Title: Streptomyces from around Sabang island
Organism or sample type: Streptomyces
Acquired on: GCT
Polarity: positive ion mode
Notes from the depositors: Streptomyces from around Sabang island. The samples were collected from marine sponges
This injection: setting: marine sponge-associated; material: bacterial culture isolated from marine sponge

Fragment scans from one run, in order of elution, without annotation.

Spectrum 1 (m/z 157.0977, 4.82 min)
peak 96.0556 25
peak 102.0439 32
peak 103.0497 23
peak 107.0595 25
peak 114.0322 34
peak 115.0541 22
peak 119.0544 28
peak 128.0429 22
peak 130.0697 100
peak 132.0853 25

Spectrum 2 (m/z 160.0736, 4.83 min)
peak 102.0412 6
peak 103.0515 33
peak 104.0540 6
peak 115.0519 51
peak 116.0518 12
peak 117.0532 16
peak 130.0627 100
peak 132.0790 30
peak 143.0676 13
peak 160.0750 23

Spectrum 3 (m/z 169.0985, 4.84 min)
peak 96.0790 100
peak 97.0736 37
peak 98.0524 98
peak 107.0524 18
peak 108.0485 17
peak 109.0774 29
peak 137.0736 20
peak 140.0301 20
peak 141.1071 40
peak 169.0952 90

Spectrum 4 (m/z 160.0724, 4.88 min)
peak 102.0449 9
peak 103.0513 27
peak 115.0530 70
peak 116.0562 15
peak 117.0579 25
peak 128.0494 8
peak 130.0624 100
peak 131.0687 14
peak 132.0794 30
peak 143.0708 8

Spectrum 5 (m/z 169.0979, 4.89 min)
peak 95.0775 29
peak 96.0823 40
peak 98.0516 100
peak 109.0441 34
peak 115.0588 68
peak 123.0872 30
peak 125.0975 35
peak 139.1016 29
peak 153.0610 32
peak 167.1280 38

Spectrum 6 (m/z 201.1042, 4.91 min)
peak 103.0517 17
peak 115.0469 13
peak 117.0539 12
peak 124.0678 8
peak 130.0614 100
peak 131.0750 7
peak 142.0633 8
peak 143.0760 7
peak 159.0909 9
peak 201.1003 9

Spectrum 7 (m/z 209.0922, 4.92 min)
peak 93.0554 41
peak 94.0601 67
peak 95.0820 33
peak 98.0507 53
peak 108.0535 52
peak 114.0852 70
peak 115.0520 81
peak 122.0581 42
peak 138.1301 34
peak 150.0543 100

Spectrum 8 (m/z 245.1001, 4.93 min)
peak 98.0541 12
peak 105.0647 7
peak 106.0746 5
peak 125.0682 100
peak 126.0673 6
peak 127.0531 5
peak 181.0988 24
peak 182.1014 4

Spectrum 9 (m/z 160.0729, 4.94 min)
peak 102.0434 12
peak 103.0500 28
peak 115.0512 55
peak 116.0544 10
peak 117.0573 22
peak 130.0628 100
peak 131.0699 13
peak 132.0778 34
peak 142.0624 7
peak 160.0767 24

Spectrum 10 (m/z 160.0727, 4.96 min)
peak 102.0401 10
peak 103.0493 30
peak 115.0517 59
peak 116.0563 9
peak 117.0565 23
peak 130.0630 100
peak 131.0650 18
peak 132.0796 39
peak 143.0759 8
peak 160.0757 26

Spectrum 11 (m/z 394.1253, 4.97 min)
peak 94.0609 37
peak 95.0435 34
peak 108.0644 44
peak 121.0299 38
peak 132.0720 34
peak 137.0484 38
peak 150.0332 47
peak 257.2610 40
peak 262.0918 100
peak 267.0784 90

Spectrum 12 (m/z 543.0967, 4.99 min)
peak 109.0449 25
peak 136.0584 37
peak 267.0802 100
peak 296.0970 69
peak 298.0271 28
peak 299.0614 27
peak 301.1177 57
peak 317.0273 35
peak 429.1050 35
peak 452.0683 30

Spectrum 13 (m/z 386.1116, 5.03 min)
peak 107.0810 29
peak 113.0243 30
peak 125.0690 29
peak 126.0306 39
peak 130.0570 22
peak 132.0811 29
peak 144.0502 100
peak 160.0765 20
peak 264.0713 25
peak 384.1466 22

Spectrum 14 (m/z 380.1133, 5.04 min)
peak 98.0533 100
peak 114.0976 46
peak 115.0398 42
peak 125.0726 50
peak 136.0652 99
peak 140.0674 58
peak 149.0224 46
peak 174.0771 54
peak 278.9927 46
peak 301.1410 53

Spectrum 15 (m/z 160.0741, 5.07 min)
peak 102.0426 10
peak 103.0483 24
peak 115.0525 56
peak 116.0564 11
peak 117.0540 22
peak 128.0472 9
peak 130.0625 100
peak 131.0627 12
peak 132.0785 27
peak 160.0766 21

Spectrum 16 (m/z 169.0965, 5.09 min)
peak 96.0757 100
peak 98.0554 58
peak 105.0604 30
peak 110.0589 32
peak 113.1061 47
peak 139.0383 39
peak 141.0908 43
peak 142.0651 29
peak 152.0707 45
peak 169.0940 38

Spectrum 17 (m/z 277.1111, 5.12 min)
peak 91.0504 8
peak 104.0547 7
peak 107.0438 48
peak 119.0473 7
peak 120.0770 8
peak 121.0295 7
peak 132.0629 29
peak 145.0688 7
peak 146.0615 12
peak 147.0913 100

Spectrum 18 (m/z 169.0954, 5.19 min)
peak 94.0614 18
peak 96.0723 70
peak 98.0566 100
peak 106.0575 25
peak 113.1014 42
peak 120.0510 21
peak 122.0744 16
peak 123.0421 16
peak 124.0720 33
peak 131.0585 16

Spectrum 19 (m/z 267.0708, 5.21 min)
peak 94.0628 17
peak 100.0702 35
peak 103.0444 17
peak 107.0491 42
peak 111.0356 19
peak 121.0290 24
peak 134.0742 14
peak 136.0596 21
peak 138.0553 100
peak 149.0365 25

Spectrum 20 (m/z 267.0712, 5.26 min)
peak 100.0724 24
peak 106.0642 25
peak 107.0464 53
peak 111.0480 23
peak 120.0406 30
peak 123.0727 27
peak 136.0615 54
peak 138.0564 100
peak 148.0390 50
peak 267.0680 71

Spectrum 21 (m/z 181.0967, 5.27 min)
peak 91.0475 22
peak 92.0495 7
peak 96.0009 8
peak 103.0499 18
peak 105.0389 8
peak 111.0527 10
peak 117.0622 7
peak 121.0621 100
peak 125.0632 12
peak 165.0498 13

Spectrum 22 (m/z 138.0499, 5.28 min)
peak 91.0444 27
peak 93.0525 59
peak 94.0585 100
peak 97.0756 20
peak 112.0773 22
peak 113.0427 13
peak 120.0474 24

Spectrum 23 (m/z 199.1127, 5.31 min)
peak 96.0746 15
peak 98.0561 16
peak 100.0741 27
peak 107.0514 27
peak 115.0538 17
peak 117.0508 15
peak 121.0654 15
peak 125.0702 89
peak 130.0627 58
peak 153.1006 100

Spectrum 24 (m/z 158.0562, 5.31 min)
peak 93.0530 15
peak 102.0481 64
peak 103.0500 21
peak 109.0598 15
peak 115.0532 28
peak 117.0659 18
peak 130.0620 100
peak 132.0759 17
peak 132.9570 15
peak 143.0661 18

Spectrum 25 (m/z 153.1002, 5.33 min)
peak 49.0750 42
peak 63.9787 5
peak 95.0541 35
peak 106.0618 30
peak 107.0704 32
peak 109.0815 34
peak 118.8374 16
peak 119.0616 100
peak 124.0626 17
peak 125.0142 12

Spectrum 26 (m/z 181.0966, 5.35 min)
peak 91.0455 16
peak 93.0702 10
peak 96.0018 11
peak 103.0614 11
peak 121.0623 100
peak 122.0607 11
peak 123.0142 10
peak 125.0680 16
peak 137.0133 11
peak 165.0464 35

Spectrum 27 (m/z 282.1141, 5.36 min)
peak 94.0365 38
peak 119.0370 32
peak 123.0623 33
peak 133.0584 27
peak 136.0591 75
peak 138.0502 29
peak 147.0919 31
peak 148.0959 26
peak 150.0783 100
peak 280.0878 23

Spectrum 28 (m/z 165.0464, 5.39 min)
peak 91.0438 12
peak 93.0538 4
peak 103.0495 15
peak 105.0648 100
peak 106.0671 16
peak 115.0454 6
peak 118.9435 5
peak 120.0494 6
peak 136.0338 5

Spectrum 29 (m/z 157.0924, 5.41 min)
peak 91.0446 7
peak 94.0565 39
peak 103.0715 46
peak 109.0695 11
peak 111.0558 40
peak 111.1066 52
peak 112.0795 52
peak 127.0845 41
peak 129.0282 32
peak 130.0697 100

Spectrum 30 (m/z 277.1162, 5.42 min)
peak 91.0550 6
peak 107.0477 41
peak 114.0439 6
peak 120.0799 12
peak 121.0367 6
peak 136.0684 10
peak 145.0732 7
peak 147.0913 100
peak 261.0901 7
peak 277.1158 19

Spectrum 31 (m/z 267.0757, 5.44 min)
peak 91.0496 25
peak 93.0499 21
peak 94.0594 23
peak 107.0466 58
peak 111.0405 26
peak 120.0388 34
peak 136.0709 32
peak 138.0506 72
peak 148.0426 22
peak 267.0781 100

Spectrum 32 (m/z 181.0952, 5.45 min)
peak 91.0476 20
peak 95.9990 19
peak 100.0678 20
peak 103.0630 15
peak 104.0484 17
peak 121.0635 100
peak 122.0732 18
peak 125.0695 13
peak 131.0602 14
peak 165.0414 40

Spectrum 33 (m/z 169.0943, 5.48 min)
peak 96.0688 100
peak 98.0546 36
peak 99.0534 39
peak 109.0676 91
peak 121.1248 36
peak 122.0801 57
peak 125.0999 72
peak 126.0491 67
peak 134.0785 32
peak 141.0988 52

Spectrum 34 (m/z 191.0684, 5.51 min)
peak 91.0481 43
peak 94.0387 45
peak 103.0508 100
peak 104.0590 71
peak 105.0683 75
peak 115.0548 72
peak 116.0592 48
peak 121.0262 77
peak 125.0209 64
peak 131.0516 67

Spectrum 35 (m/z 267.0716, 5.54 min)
peak 100.0783 29
peak 107.0512 56
peak 111.0434 46
peak 113.0685 22
peak 120.0445 29
peak 136.0694 17
peak 138.0516 96
peak 139.0553 16
peak 148.0443 19
peak 267.0743 100

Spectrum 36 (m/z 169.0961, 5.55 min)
peak 96.0768 77
peak 98.0541 75
peak 106.0588 49
peak 109.0755 61
peak 113.1009 100
peak 115.0494 44
peak 121.0730 45
peak 123.0750 44
peak 141.1008 48
peak 142.1026 55

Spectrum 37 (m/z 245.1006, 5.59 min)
peak 98.0553 12
peak 113.0269 8
peak 125.0686 100
peak 126.0711 10
peak 127.0481 16
peak 181.1004 51
peak 182.1018 5

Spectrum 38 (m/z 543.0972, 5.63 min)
peak 267.0733 31
peak 281.0071 10
peak 296.0923 12
peak 298.1111 12
peak 298.9984 11
peak 299.1142 21
peak 301.1208 19
peak 317.0172 46
peak 479.1096 10
peak 543.1002 100

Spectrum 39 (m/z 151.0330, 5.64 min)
peak 97.0648 31
peak 106.0585 22
peak 106.9624 10
peak 107.0497 100
peak 110.0542 49
peak 134.0703 29
peak 136.0192 13

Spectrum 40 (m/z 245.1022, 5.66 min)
peak 98.0568 13
peak 125.0691 100
peak 126.0698 9
peak 127.0505 14
peak 181.0995 55
peak 182.1015 6

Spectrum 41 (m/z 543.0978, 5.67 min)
peak 152.0553 63
peak 253.0307 17
peak 267.0764 98
peak 296.0930 22
peak 297.1443 17
peak 298.1164 46
peak 299.0197 32
peak 303.1313 29
peak 317.0244 100
peak 479.1060 29

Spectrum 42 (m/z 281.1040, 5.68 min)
peak 108.0405 12
peak 109.0486 17
peak 123.0730 31
peak 131.0561 15
peak 132.0657 34
peak 133.0483 11
peak 147.0910 100
peak 148.0965 19
peak 150.0780 51
peak 281.1058 21

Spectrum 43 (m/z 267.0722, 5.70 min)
peak 100.0722 45
peak 113.0323 10
peak 120.0476 11
peak 136.0627 17
peak 138.0521 29
peak 139.0508 11
peak 148.0401 10
peak 149.0304 9
peak 265.1039 9
peak 267.0742 100

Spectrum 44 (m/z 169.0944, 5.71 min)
peak 96.0745 86
peak 98.0549 100
peak 99.0580 23
peak 108.0598 23
peak 111.0896 19
peak 123.0850 26
peak 124.0709 35
peak 125.1063 28
peak 141.1106 16
peak 151.0905 15

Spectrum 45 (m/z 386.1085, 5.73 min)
peak 100.0702 12
peak 102.9466 16
peak 113.0289 31
peak 125.0675 31
peak 126.0346 35
peak 144.0479 100
peak 264.0677 51
peak 265.0676 10
peak 319.0524 10
peak 368.1556 14

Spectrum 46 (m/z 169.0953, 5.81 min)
peak 96.0741 100
peak 97.0811 13
peak 98.0556 73
peak 99.0557 15
peak 108.0572 15
peak 109.0703 11
peak 113.1119 31
peak 138.0782 12
peak 141.0983 18
peak 169.0948 71

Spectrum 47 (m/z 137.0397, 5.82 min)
peak 91.0631 46
peak 92.0374 91
peak 94.0539 49
peak 104.0513 43
peak 120.0332 100
peak 121.0335 71

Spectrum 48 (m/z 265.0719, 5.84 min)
peak 98.0568 33
peak 100.0709 44
peak 101.0780 31
peak 105.0655 100
peak 107.0498 44
peak 108.0498 34
peak 123.0771 100
peak 130.0605 60
peak 136.0747 31
peak 139.0309 29

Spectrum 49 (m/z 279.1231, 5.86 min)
peak 107.0512 6
peak 120.0763 6
peak 131.0605 10
peak 132.0671 21
peak 147.0916 100
peak 148.0945 12
peak 150.0789 6

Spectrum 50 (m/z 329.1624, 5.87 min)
peak 98.0568 27
peak 105.0651 47
peak 109.0748 100
peak 112.0738 25
peak 123.0941 23
peak 169.0990 24
peak 283.0542 43
peak 283.1637 24
peak 311.1444 45
peak 327.1338 38

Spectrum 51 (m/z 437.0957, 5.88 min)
peak 98.0588 27
peak 110.0500 15
peak 113.0819 19
peak 114.0651 15
peak 127.0480 25
peak 267.0725 100
peak 269.0414 23
peak 271.0884 19
peak 392.1129 16
peak 409.1063 30

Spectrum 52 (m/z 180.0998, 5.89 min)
peak 91.0481 20
peak 93.0475 5
peak 100.0708 56
peak 101.0719 7
peak 103.0535 12
peak 117.0561 6
peak 121.0618 100
peak 122.0628 21
peak 125.0710 6
peak 126.0748 6

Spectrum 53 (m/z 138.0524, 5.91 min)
peak 91.9253 7
peak 92.0511 8
peak 94.0606 20
peak 108.0742 13
peak 112.0288 12
peak 120.0426 100
peak 121.0350 25

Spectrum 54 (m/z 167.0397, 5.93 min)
peak 93.0518 40
peak 96.0746 89
peak 98.0514 52
peak 105.0546 30
peak 106.0671 54
peak 108.0551 100
peak 109.0735 70
peak 121.0720 44
peak 122.0778 38
peak 124.0739 35

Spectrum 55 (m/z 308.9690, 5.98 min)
peak 96.0422 23
peak 100.9984 37
peak 107.0545 63
peak 119.0532 41
peak 120.0454 100
peak 123.0777 28
peak 147.0971 26
peak 149.0341 23
peak 262.1400 27
peak 291.1218 58

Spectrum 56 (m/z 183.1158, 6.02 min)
peak 92.0446 29
peak 95.0429 43
peak 104.0540 53
peak 107.0603 43
peak 108.0402 62
peak 112.0384 29
peak 113.0557 28
peak 115.0609 29
peak 122.0576 100
peak 145.9989 34

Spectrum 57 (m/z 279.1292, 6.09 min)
peak 107.0464 6
peak 120.0777 9
peak 131.0609 7
peak 132.0647 19
peak 147.0907 100
peak 148.0931 13
peak 150.0760 7

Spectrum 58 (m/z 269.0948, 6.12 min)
peak 110.0377 49
peak 114.0651 39
peak 119.0369 34
peak 120.0418 84
peak 122.0593 60
peak 123.0707 90
peak 130.0599 53
peak 130.1508 45
peak 136.0598 100
peak 137.0402 38

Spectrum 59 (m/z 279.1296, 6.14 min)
peak 120.0769 5
peak 131.0614 5
peak 132.0650 18
peak 147.0921 100
peak 148.0966 13

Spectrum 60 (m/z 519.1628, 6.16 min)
peak 137.0429 14
peak 267.0762 44
peak 269.0933 100
peak 270.0980 37
peak 271.1235 16
peak 273.0635 32
peak 275.1571 17
peak 277.1049 15
peak 293.9973 14
peak 294.0952 17

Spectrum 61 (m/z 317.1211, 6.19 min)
peak 105.0574 19
peak 118.0588 21
peak 120.0395 25
peak 130.0649 100
peak 132.0739 31
peak 158.0564 52
peak 159.0615 40
peak 160.0688 20
peak 299.1141 22
peak 317.1169 42

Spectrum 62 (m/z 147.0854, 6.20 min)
peak 54.9549 5
peak 60.0305 8
peak 91.0452 72
peak 92.0601 35
peak 113.0216 47
peak 114.0216 46
peak 115.0214 100
peak 116.0251 45
peak 119.0624 66
peak 135.1330 6

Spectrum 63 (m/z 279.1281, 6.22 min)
peak 120.0798 8
peak 131.0570 9
peak 132.0670 22
peak 147.0917 100
peak 148.0946 10

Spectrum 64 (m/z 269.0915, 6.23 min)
peak 103.0519 40
peak 115.0448 44
peak 118.0637 40
peak 120.0434 42
peak 121.0242 61
peak 121.0657 49
peak 130.0644 100
peak 136.0547 40
peak 148.0511 34
peak 269.0947 32

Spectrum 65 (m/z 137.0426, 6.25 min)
peak 94.0561 38
peak 94.8893 7
peak 96.0341 50
peak 110.1307 8
peak 120.0377 100

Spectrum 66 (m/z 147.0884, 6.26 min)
peak 108.9387 6
peak 114.0261 100
peak 115.0268 64
peak 116.9538 15
peak 118.0566 60
peak 121.0134 47
peak 126.0437 19
peak 132.0480 28

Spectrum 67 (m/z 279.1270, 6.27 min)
peak 120.0768 8
peak 131.0582 6
peak 132.0663 21
peak 147.0920 100
peak 148.0958 11

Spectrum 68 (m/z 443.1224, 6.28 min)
peak 107.0424 27
peak 136.0606 100
peak 137.0539 32
peak 138.1248 30
peak 269.0909 29
peak 290.0556 29
peak 309.1374 34
peak 319.0461 40
peak 379.1310 60
peak 408.1255 21

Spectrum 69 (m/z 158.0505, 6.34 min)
peak 89.0260 29
peak 97.0392 45
peak 102.0394 24
peak 103.0461 81
peak 113.0507 33
peak 115.0529 84
peak 116.0461 31
peak 117.0923 40
peak 130.0672 100
peak 131.0624 26

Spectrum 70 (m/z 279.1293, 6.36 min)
peak 120.0764 6
peak 131.0578 10
peak 132.0665 17
peak 147.0914 100
peak 148.0963 11

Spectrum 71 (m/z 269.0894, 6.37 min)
peak 108.0582 28
peak 111.0754 25
peak 120.0746 33
peak 121.0492 56
peak 130.0633 100
peak 131.0667 27
peak 148.0401 79
peak 153.0527 23
peak 168.9537 24
peak 269.0922 98

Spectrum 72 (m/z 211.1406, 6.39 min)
peak 91.0507 14
peak 97.0642 10
peak 98.0543 26
peak 100.0674 12
peak 107.0591 19
peak 114.0872 35
peak 115.0516 100
peak 131.1647 11
peak 140.0543 15
peak 211.1420 26

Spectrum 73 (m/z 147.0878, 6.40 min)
peak 91.0496 46
peak 104.9482 23
peak 114.0098 100
peak 130.0140 21
peak 132.0631 38

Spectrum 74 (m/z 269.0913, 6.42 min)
peak 91.0461 19
peak 108.0440 20
peak 119.0307 17
peak 121.0240 20
peak 128.0704 17
peak 130.0570 66
peak 139.0403 24
peak 143.0708 20
peak 148.0558 19
peak 269.0913 100

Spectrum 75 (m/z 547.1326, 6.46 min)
peak 158.0696 12
peak 269.0914 100
peak 298.1223 14
peak 299.1012 12
peak 303.0367 17
peak 303.1225 19
peak 305.1094 12
peak 319.0493 17
peak 436.1223 11
peak 547.1340 23

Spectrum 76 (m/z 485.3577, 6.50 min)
peak 102.0896 31
peak 107.0476 38
peak 121.0582 25
peak 123.1050 23
peak 147.0953 21
peak 269.0944 100
peak 270.1001 22
peak 271.0779 25
peak 277.1114 83
peak 485.3586 93

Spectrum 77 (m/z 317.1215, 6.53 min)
peak 110.0449 5
peak 115.0505 17
peak 130.0624 100
peak 131.0677 16
peak 132.0845 11
peak 158.0602 34
peak 159.0636 15
peak 160.0730 18
peak 315.1217 5
peak 317.1225 15

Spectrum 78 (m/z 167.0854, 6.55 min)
peak 105.0881 13
peak 106.0702 35
peak 107.0624 26
peak 108.0490 100
peak 109.0727 71
peak 121.0746 36
peak 123.0839 16
peak 125.0602 11
peak 133.0726 13
peak 139.0906 27

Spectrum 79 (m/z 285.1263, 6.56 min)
peak 93.0408 12
peak 103.0520 19
peak 104.0499 12
peak 110.0675 32
peak 115.0532 11
peak 120.0798 18
peak 123.0746 20
peak 130.0600 17
peak 158.0584 26
peak 285.1302 100

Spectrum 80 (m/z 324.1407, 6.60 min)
peak 108.0511 9
peak 110.0673 30
peak 122.0694 10
peak 123.0739 8
peak 126.0456 8
peak 130.0643 47
peak 131.0650 9
peak 296.1534 11
peak 307.1236 8
peak 324.1424 100

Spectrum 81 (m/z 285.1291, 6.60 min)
peak 93.0398 18
peak 103.0514 14
peak 110.0685 89
peak 111.0720 10
peak 120.0781 27
peak 122.0669 9
peak 130.0637 28
peak 257.1346 8
peak 267.1160 11
peak 285.1303 100

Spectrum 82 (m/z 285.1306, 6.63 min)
peak 93.0394 16
peak 95.0546 8
peak 103.0506 28
peak 110.0689 100
peak 111.0721 13
peak 120.0760 38
peak 123.0736 7
peak 130.0628 19
peak 257.1343 7
peak 268.1121 13

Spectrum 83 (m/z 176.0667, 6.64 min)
peak 94.0570 5
peak 100.0717 22
peak 102.0392 10
peak 103.0505 56
peak 104.0501 11
peak 115.0531 5
peak 117.0450 6
peak 130.0639 100
peak 131.0663 18
peak 158.0591 10

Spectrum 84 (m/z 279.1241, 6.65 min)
peak 107.0480 4
peak 120.0785 7
peak 131.0592 9
peak 132.0660 24
peak 147.0914 100
peak 148.0950 13

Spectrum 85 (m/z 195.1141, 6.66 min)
peak 91.0485 63
peak 98.0549 100
peak 107.0529 31
peak 109.0701 17
peak 119.0489 65
peak 120.0432 24
peak 121.0782 20
peak 122.0630 20
peak 137.0618 58
peak 146.0598 40

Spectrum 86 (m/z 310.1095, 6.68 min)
peak 109.0563 9
peak 119.0304 23
peak 120.0430 10
peak 121.0666 10
peak 130.0609 12
peak 136.0612 100
peak 137.0639 11
peak 147.0893 26
peak 291.1310 28
peak 292.1318 10

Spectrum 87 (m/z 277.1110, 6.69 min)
peak 107.0470 10
peak 120.0785 9
peak 131.0585 4
peak 132.0670 16
peak 147.0919 100
peak 277.1139 4

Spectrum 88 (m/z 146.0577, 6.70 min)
peak 99.0282 33
peak 102.0384 30
peak 112.0199 79
peak 113.0269 100
peak 114.0191 60
peak 115.0139 27
peak 116.0299 24
peak 126.0274 20
peak 127.0413 22
peak 146.0574 27

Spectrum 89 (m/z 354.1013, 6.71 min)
peak 91.0469 25
peak 96.0327 16
peak 107.0460 45
peak 120.0260 16
peak 123.0780 48
peak 128.0543 16
peak 130.0615 34
peak 277.1201 100
peak 278.1133 39
peak 352.1659 21

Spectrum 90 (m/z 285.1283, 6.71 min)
peak 103.0495 34
peak 108.0401 21
peak 110.0703 100
peak 111.0669 17
peak 117.0546 16
peak 120.0772 56
peak 122.0628 24
peak 130.0654 40
peak 131.0636 20
peak 257.1328 20

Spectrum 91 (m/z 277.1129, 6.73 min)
peak 107.0483 15
peak 120.0778 5
peak 131.0599 9
peak 132.0664 15
peak 136.0755 4
peak 147.0909 100

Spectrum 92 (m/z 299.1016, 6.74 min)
peak 93.0620 52
peak 94.0575 55
peak 105.0614 100
peak 109.0625 70
peak 110.0580 69
peak 117.0481 51
peak 128.1415 51
peak 262.0601 52
peak 269.0913 69
peak 281.0847 74

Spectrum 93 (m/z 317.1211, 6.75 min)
peak 103.0530 7
peak 115.0508 16
peak 117.0572 14
peak 118.0642 12
peak 130.0639 100
peak 131.0680 17
peak 132.0779 20
peak 158.0582 46
peak 159.0659 17
peak 160.0762 20

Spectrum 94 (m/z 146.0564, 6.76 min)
peak 91.0517 89
peak 92.0537 35
peak 97.9953 30
peak 99.0185 27
peak 113.0382 100
peak 114.0415 31
peak 115.0206 62
peak 126.0370 55
peak 128.0495 28
peak 144.0486 34

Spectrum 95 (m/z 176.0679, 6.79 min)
peak 100.0714 11
peak 102.0424 10
peak 103.0500 33
peak 104.0509 8
peak 105.0432 5
peak 108.0812 8
peak 121.0694 5
peak 130.0641 100
peak 131.0629 11
peak 158.0589 10

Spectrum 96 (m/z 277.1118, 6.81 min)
peak 91.0484 4
peak 107.0473 24
peak 108.0489 4
peak 119.0477 5
peak 120.0761 6
peak 131.0570 9
peak 132.0671 22
peak 136.0726 8
peak 147.0913 100

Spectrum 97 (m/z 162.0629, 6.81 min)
peak 93.0384 5
peak 103.0498 19
peak 105.0667 100
peak 115.0498 6
peak 117.0608 7
peak 120.0532 56
peak 121.0518 14
peak 144.0437 4
peak 162.0642 4

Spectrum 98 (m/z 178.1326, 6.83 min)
peak 93.0616 12
peak 100.0740 15
peak 103.0521 19
peak 105.0538 8
peak 108.0705 11
peak 120.0476 21
peak 121.0639 100
peak 130.0624 34
peak 131.0698 9
peak 178.1333 20

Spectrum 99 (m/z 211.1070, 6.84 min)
peak 91.0532 29
peak 98.0558 42
peak 107.0784 26
peak 109.0824 33
peak 113.0974 46
peak 114.0958 100
peak 115.0537 77
peak 127.0890 30
peak 138.1249 24
peak 155.1566 25

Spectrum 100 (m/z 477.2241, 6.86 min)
peak 107.0553 88
peak 108.0707 20
peak 113.1006 52
peak 250.1204 34
peak 252.0489 19
peak 267.0694 33
peak 277.1172 100
peak 278.1133 23
peak 301.0755 27
peak 320.1051 19
